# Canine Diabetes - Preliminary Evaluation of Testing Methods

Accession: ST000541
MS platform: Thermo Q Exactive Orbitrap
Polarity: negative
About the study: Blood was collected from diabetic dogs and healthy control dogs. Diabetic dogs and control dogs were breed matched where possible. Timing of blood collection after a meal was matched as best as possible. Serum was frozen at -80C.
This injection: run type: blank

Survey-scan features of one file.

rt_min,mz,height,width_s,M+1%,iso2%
16.16,241.084,5.3e4,2,-,-
16.16,189.042,5.3e4,9,-,-
16.16,201.089,5.1e4,2,-,-
16.16,217.084,4.7e4,1,-,-
16.16,203.057,4.4e4,2,-,-
16.16,218.105,4.3e4,2,-,-
16.16,143.046,4.2e4,2,-,-
16.16,185.058,4.2e4,1,-,-
16.16,255.100,4.2e4,3,-,-
16.16,227.068,4.1e4,2,-,-
16.16,152.083,3.8e4,2,-,-
16.16,219.089,3.7e4,1,-,-
16.16,217.073,3.6e4,3,-,-
16.16,194.057,3.5e4,3,-,-
16.16,159.042,3.4e4,3,-,-
16.16,209.058,3.3e4,3,-,-
16.16,172.051,3.3e4,3,-,-
16.16,180.041,3.2e4,2,-,-
16.16,210.088,2.7e4,2,-,-
16.16,136.015,2.6e4,5,-,-
16.16,200.067,2.4e4,2,-,-
16.16,195.067,2.4e4,3,-,-
16.16,242.105,2.3e4,3,-,-
16.16,253.084,2.3e4,3,-,-
16.16,111.057,2.2e4,4,-,-
16.16,238.084,2.2e4,1,-,-
16.16,145.015,2.2e4,5,-,-
16.16,197.083,2.1e4,6,-,-
16.16,213.079,2.1e4,6,-,-
16.16,153.031,2.6e4,1,-,-
16.16,180.900,2.2e4,5,-,-
16.17,140.025,3.8e4,3,-,-
16.17,208.063,3.5e4,2,-,-
16.17,173.066,2.9e4,2,-,-
16.17,183.042,2.3e4,3,-,-
16.17,222.078,2.2e4,3,-,-
16.17,89.014,9.5e4,30,-,-
16.17,118.005,5.8e4,3,-,-
16.17,227.105,5.0e4,2,-,-
16.17,114.010,4.7e4,2,-,-
16.17,144.032,4.0e4,3,-,-
16.17,142.016,3.9e4,4,-,-
16.17,206.968,3.4e4,3,-,-
16.17,119.044,3.3e4,2,-,-
16.17,94.980,2.8e4,7,-,-
16.17,212.058,2.8e4,3,-,-
16.17,354.828,2.5e4,2,-,-
16.17,251.105,2.5e4,4,-,-
16.17,84.020,3.4e4,3,-,-
16.17,193.932,3.3e4,12,-,-
16.17,120.044,3.2e4,2,-,-
16.17,235.073,2.7e4,3,-,-
16.18,93.009,1.3e5,3,-,-
16.18,105.033,3.4e4,3,-,-
16.18,288.836,2.2e4,2,-,-
16.19,141.067,4.8e4,7,-,-
16.20,218.962,2.6e4,2,-,-
16.20,152.083,2.6e4,2,-,-
16.20,249.089,2.4e4,4,-,-
16.20,129.046,2.2e4,3,-,-
16.20,330.899,2.1e4,2,-,-
16.21,193.073,1.4e5,1,-,-
16.21,179.057,1.4e5,1,-,-
16.21,148.063,1.4e5,1,-,-
16.21,123.020,1.3e5,12,-,-
16.21,154.062,1.3e5,1,-,-
16.21,126.031,1.2e5,3,-,-
16.21,165.078,1.2e5,11,-,-
16.21,137.047,1.2e5,2,-,-
16.21,135.031,1.1e5,75,-,-
16.21,168.078,1.1e5,1,-,-
16.21,164.058,1.1e5,1,-,-
16.21,176.058,9.1e4,1,-,-
16.21,178.062,8.8e4,2,-,-
16.21,149.083,8.8e4,1,-,-
16.21,167.057,8.6e4,1,-,-
16.21,191.094,8.5e4,5,-,-
16.21,155.046,7.8e4,2,-,-
16.21,178.073,7.5e4,1,-,-
16.21,229.084,7.4e4,2,-,-
16.21,123.031,7.1e4,1,-,-
16.21,177.042,6.9e4,2,-,-
16.21,181.073,6.9e4,1,-,-
16.21,139.051,6.7e4,1,-,-
16.21,243.100,6.6e4,2,-,-
16.21,125.047,6.5e4,1,-,-
16.21,182.056,6.5e4,1,-,-
16.21,141.030,6.5e4,1,-,-
16.21,207.089,6.3e4,2,-,-
16.21,162.078,6.2e4,4,-,-
16.21,168.041,6.2e4,2,-,-
16.21,192.089,6.1e4,2,-,-
16.21,209.068,5.9e4,1,-,-
16.21,217.084,5.9e4,2,-,-
16.21,173.058,5.4e4,1,-,-
16.21,125.055,5.4e4,2,-,-
16.21,151.051,5.4e4,1,-,-
16.21,206.068,5.2e4,1,-,-
16.21,211.083,5.2e4,2,-,-
16.21,139.062,5.1e4,2,-,-
16.21,194.057,5.1e4,1,-,-
16.21,232.084,4.9e4,1,-,-
16.21,162.031,4.9e4,1,-,-
16.21,138.031,4.7e4,2,-,-
16.21,170.057,4.6e4,2,-,-
16.21,218.068,4.6e4,2,-,-
16.21,114.020,4.5e4,2,-,-
16.21,179.094,4.3e4,2,-,-
16.21,185.058,4.1e4,1,-,-
16.21,203.058,4.1e4,1,-,-
16.21,128.035,4.0e4,1,-,-
16.21,231.099,4.0e4,1,-,-
16.21,215.069,3.9e4,1,-,-
16.21,110.025,3.8e4,2,-,-
16.21,153.031,3.8e4,1,-,-
16.21,176.083,3.7e4,2,-,-
16.21,151.013,3.6e4,6,-,-
16.21,203.094,3.5e4,2,-,-
16.21,187.082,3.3e4,3,-,-
16.21,122.072,3.2e4,3,-,-
16.21,112.015,3.2e4,1,-,-
16.21,214.083,3.1e4,2,-,-
16.21,159.041,3.0e4,2,-,-
16.21,124.015,3.0e4,2,-,-
16.21,226.073,3.0e4,3,-,-
16.21,123.068,2.9e4,1,-,-
16.21,192.053,2.8e4,1,-,-
16.21,162.042,2.6e4,1,-,-
16.21,84.990,2.4e4,2,-,-
16.21,238.084,2.4e4,3,-,-
16.21,160.911,2.4e4,5,-,-
16.21,86.024,2.4e4,5,-,-
16.21,128.959,2.3e4,2,-,-
16.21,151.026,2.1e4,5,-,-
16.21,124.028,8.3e4,7,-,-
16.21,217.073,2.6e4,2,-,-
16.21,154.041,2.6e4,3,-,-
16.21,264.100,2.5e4,3,-,-
16.22,96.033,2.6e4,2,-,-
16.22,879.594,7.5e4,117,-,-
16.23,117.060,3.0e4,1,-,-
16.24,926.521,1.2e5,122,-,-
16.24,533.181,3.8e4,5,-,-
16.24,293.176,2.5e4,2,-,-
16.25,130.878,2.2e4,2,-,-
16.26,116.895,1.3e5,11,-,-
16.26,90.981,2.9e4,4,-,-
16.27,149.083,4.6e4,3,-,-
16.27,182.057,3.8e4,4,-,-
16.27,224.094,2.6e4,4,-,-
16.27,175.887,2.3e4,9,-,-
16.27,923.497,2.1e4,3,-,-
16.27,181.073,3.3e4,1,-,-
16.27,149.055,2.4e4,4,-,-
16.28,171.831,2.3e4,2,-,-
16.28,112.999,5.8e4,9,-,-
16.28,79.030,5.5e4,27,-,-
16.29,928.528,3.9e4,7,-,-
16.29,165.019,2.6e4,7,-,-
16.29,101.024,2.3e4,4,-,-
16.30,121.004,5.0e4,80,-,-
16.30,102.010,2.7e4,5,-,-
16.30,105.033,2.1e4,2,-,-
16.30,101.035,2.1e4,2,-,-
16.31,134.047,3.2e4,2,-,-
16.31,812.581,2.8e4,3,-,-
16.31,870.551,2.6e4,3,-,-
16.31,277.009,2.5e4,5,-,-
16.32,106.012,3.5e4,3,-,-
16.32,84.951,3.3e4,8,-,-
16.32,117.061,2.8e4,3,-,-
16.33,75.008,2.3e4,4,-,-
16.33,158.941,2.2e4,2,-,-
16.34,221.800,3.4e4,4,-,-
16.34,193.073,7.4e4,4,-,-
16.34,137.035,7.4e4,2,-,-
16.34,126.067,6.4e4,2,-,-
16.34,155.046,6.0e4,1,-,-
16.34,168.042,5.7e4,1,-,-
16.34,167.057,5.6e4,1,-,-
16.34,139.051,5.5e4,1,-,-
16.34,205.073,5.4e4,4,-,-
16.34,84.020,4.9e4,1,-,-
16.34,180.078,4.6e4,2,-,-
16.34,100.004,4.5e4,1,-,-
16.34,220.084,4.4e4,1,-,-
16.34,170.056,4.3e4,1,-,-
16.34,141.030,4.3e4,1,-,-
16.34,172.071,4.2e4,3,-,-
16.34,207.089,4.0e4,2,-,-
16.34,149.083,3.9e4,2,-,-
16.34,181.073,3.8e4,1,-,-
16.34,123.031,3.8e4,5,-,-
16.34,157.062,3.8e4,5,-,-
16.34,138.031,3.7e4,2,-,-
16.34,209.068,3.6e4,4,-,-
16.34,151.051,3.6e4,2,-,-
16.34,243.100,3.5e4,7,-,-
16.34,218.068,3.4e4,4,-,-
16.34,217.084,3.3e4,2,-,-
16.34,90.981,3.2e4,3,-,-
16.34,101.035,3.1e4,2,-,-
16.34,112.015,2.9e4,2,-,-
16.34,151.026,2.8e4,1,-,-
16.34,153.031,2.7e4,3,-,-
16.34,86.024,2.7e4,1,-,-
16.34,149.055,2.7e4,3,-,-
16.34,214.083,2.7e4,6,-,-
16.34,96.020,2.5e4,2,-,-
16.34,231.100,2.5e4,2,-,-
16.34,180.041,2.5e4,2,-,-
16.34,203.068,2.3e4,2,-,-
16.34,128.036,2.3e4,1,-,-
16.34,230.068,2.2e4,1,-,-
16.35,182.047,1.2e5,8,-,-
16.35,927.525,8.3e4,116,-,-
16.35,130.029,5.1e4,2,-,-
16.35,158.055,4.8e4,7,-,-
16.35,81.045,4.4e4,6,-,-
16.35,142.016,4.3e4,2,-,-
16.35,255.100,3.8e4,3,-,-
16.35,178.073,3.7e4,4,-,-
16.35,241.084,3.4e4,3,-,-
16.35,119.044,3.3e4,3,-,-
16.35,129.046,3.0e4,3,-,-
16.35,145.040,2.9e4,4,-,-
16.35,226.074,2.6e4,1,-,-
16.35,215.069,2.5e4,9,-,-
16.35,311.169,2.4e4,4,-,-
16.35,147.056,2.3e4,3,-,-
16.35,249.089,2.3e4,2,-,-
16.35,159.042,2.2e4,2,-,-
16.35,176.083,2.2e4,3,-,-
16.35,116.962,1.2e5,14,-,-
16.36,171.932,2.1e4,2,-,-
16.36,122.072,2.7e4,10,-,-
16.36,834.613,2.5e4,2,-,-
16.36,288.837,2.2e4,10,-,-
16.36,858.615,2.1e4,2,-,-
16.37,183.067,9.4e4,9,-,-
16.37,200.058,6.5e4,8,-,-
16.37,120.044,4.5e4,1,-,-
16.37,106.069,3.8e4,8,-,-
16.37,184.072,3.5e4,4,-,-
16.37,187.081,3.2e4,2,-,-
16.37,151.013,3.1e4,4,-,-
16.37,158.912,2.2e4,3,-,-
16.38,878.591,1.2e5,125,-,-
16.38,232.084,2.6e4,2,-,-
16.38,194.047,2.3e4,6,-,-
16.39,175.887,2.2e4,5,-,-
16.40,241.084,3.5e4,5,-,-
16.40,206.068,2.3e4,2,-,-
16.40,841.581,2.1e4,2,-,-
16.40,189.078,1.4e5,8,-,-
16.40,116.895,1.2e5,6,-,-
16.40,105.046,1.1e5,73,-,-
16.40,196.972,9.2e4,47,-,-
16.40,159.031,8.7e4,7,-,-
16.40,212.094,5.7e4,2,-,-
16.40,129.020,4.2e4,6,-,-
16.40,199.063,4.2e4,3,-,-
16.40,173.058,4.2e4,2,-,-
16.40,135.020,4.1e4,2,-,-
16.40,227.105,3.9e4,3,-,-
16.40,179.094,3.6e4,2,-,-
16.40,203.057,3.5e4,3,-,-
16.40,264.100,3.5e4,1,-,-
16.40,235.074,2.9e4,2,-,-
16.40,217.073,2.7e4,2,-,-
16.40,251.105,2.3e4,1,-,-
16.41,141.021,1.4e5,2,-,-
16.41,169.052,1.3e5,7,-,-
16.41,161.083,1.3e5,7,-,-
16.41,150.031,1.3e5,32,-,-
16.41,160.052,1.2e5,3,-,-
16.41,147.031,1.2e5,2,-,-
16.41,173.083,1.2e5,7,-,-
16.41,170.047,1.1e5,3,-,-
16.41,210.078,1.1e5,3,-,-
16.41,225.089,1.1e5,6,-,-
16.41,132.020,1.1e5,3,-,-
16.41,188.058,1.0e5,5,-,-
16.41,146.036,9.9e4,7,-,-
16.41,196.063,9.7e4,9,-,-
16.41,213.089,9.5e4,3,-,-
16.41,146.072,8.8e4,5,-,-
16.41,185.083,7.8e4,2,-,-
16.41,118.004,7.6e4,3,-,-
16.41,199.074,7.0e4,16,-,-
16.41,144.044,7.0e4,1,-,-
16.41,96.056,6.9e4,12,-,-
16.41,135.057,6.9e4,14,-,-
16.41,211.074,6.9e4,14,-,-
16.41,156.031,6.9e4,1,-,-
16.41,128.025,6.7e4,3,-,-
16.41,237.089,6.4e4,7,-,-
16.41,115.030,6.2e4,5,-,-
16.41,223.074,6.0e4,5,-,-
16.41,108.039,5.6e4,20,-,-
16.41,167.036,5.6e4,3,-,-
16.41,174.067,5.5e4,1,-,-
16.41,119.049,5.5e4,2,-,-
16.41,187.074,5.4e4,7,-,-
16.41,176.046,5.4e4,2,-,-
16.41,228.089,5.3e4,2,-,-
16.41,164.083,5.3e4,2,-,-
16.41,174.042,5.1e4,3,-,-
16.41,188.094,4.9e4,6,-,-
16.41,114.010,4.8e4,3,-,-
16.41,252.100,4.5e4,4,-,-
16.41,239.105,4.4e4,1,-,-
16.41,128.013,4.4e4,2,-,-
16.41,181.052,4.3e4,5,-,-
16.41,142.016,4.3e4,2,-,-
16.41,140.025,4.1e4,2,-,-
16.41,168.031,4.1e4,3,-,-
16.41,123.032,4.1e4,1,-,-
16.41,197.058,4.0e4,3,-,-
16.41,186.042,3.9e4,2,-,-
16.41,84.020,3.9e4,1,-,-
16.41,201.089,3.8e4,3,-,-
16.41,209.058,3.7e4,2,-,-
16.41,172.028,3.7e4,1,-,-
16.41,144.020,3.4e4,2,-,-
16.41,137.055,3.3e4,3,-,-
16.41,185.047,3.2e4,2,-,-
16.41,154.041,3.2e4,2,-,-
16.41,230.104,3.1e4,2,-,-
16.41,226.073,3.1e4,2,-,-
16.41,224.094,3.0e4,3,-,-
16.41,135.039,3.0e4,5,-,-
16.41,175.026,2.9e4,3,-,-
16.41,149.055,2.8e4,2,-,-
16.41,208.063,2.8e4,5,-,-
16.41,220.084,2.7e4,3,-,-
16.41,183.042,2.7e4,3,-,-
16.41,250.084,2.7e4,1,-,-
16.41,105.033,2.6e4,2,-,-
16.41,212.058,2.6e4,2,-,-
16.41,238.084,2.5e4,3,-,-
16.41,213.079,2.3e4,3,-,-
16.41,108.033,2.3e4,2,-,-
16.41,129.046,2.1e4,2,-,-
16.41,230.068,2.1e4,2,-,-
16.41,219.089,2.1e4,2,-,-
16.41,195.067,3.0e4,3,-,-
16.41,98.907,2.2e4,5,-,-
16.41,242.105,2.1e4,2,-,-
16.42,102.010,3.4e4,3,-,-
16.42,176.083,2.5e4,2,-,-
16.42,180.041,2.5e4,2,-,-
16.42,144.032,3.3e4,4,-,-
16.42,128.035,2.7e4,4,-,-
16.42,133.016,2.7e4,3,-,-
16.43,158.036,5.4e4,5,-,-
16.43,158.072,3.9e4,1,-,-
16.43,203.094,3.6e4,4,-,-
16.43,143.046,3.1e4,1,-,-
16.43,767.543,3.0e4,10,-,-
16.43,86.024,2.9e4,2,-,-
16.43,101.035,2.3e4,2,-,-
16.43,801.548,2.2e4,2,-,-
16.45,116.796,2.8e4,2,-,-
16.45,136.015,2.2e4,3,-,-
16.46,766.539,5.5e4,23,-,-
16.46,88.988,2.3e4,5,-,-
16.46,117.061,2.1e4,3,-,-
16.46,142.982,2.5e4,3,-,-
16.46,224.094,2.2e4,2,-,-
16.47,204.935,2.4e4,17,-,-
16.47,899.582,2.1e4,3,-,-
16.48,218.104,3.3e4,2,-,-
16.48,149.055,2.1e4,2,-,-
16.48,94.030,2.6e4,4,-,-
16.48,144.020,4.2e4,4,-,-
16.48,192.089,3.0e4,2,-,-
16.48,194.047,2.5e4,3,-,-
16.48,183.042,2.3e4,4,-,-
16.49,93.028,4.6e4,4,-,-
16.49,137.986,2.8e4,6,-,-
16.49,227.068,2.6e4,7,-,-
16.49,103.014,2.2e4,1,-,-
16.49,858.614,2.1e4,5,-,-
16.49,128.036,2.1e4,2,-,-
16.49,116.962,1.1e5,6,-,-
16.50,111.039,3.5e4,8,-,-
16.50,226.084,2.6e4,5,-,-
16.51,200.094,9.1e4,6,-,-
16.51,156.057,8.3e4,18,-,-
16.51,146.047,7.0e4,6,-,-
16.51,128.025,5.5e4,8,-,-
16.51,119.061,4.7e4,6,-,-
16.51,140.025,4.4e4,6,-,-
16.51,129.020,3.8e4,4,-,-
16.51,182.056,3.5e4,3,-,-
16.51,197.058,3.5e4,5,-,-
16.51,120.044,3.3e4,4,-,-
16.51,102.010,3.0e4,3,-,-
16.51,187.082,2.9e4,7,-,-
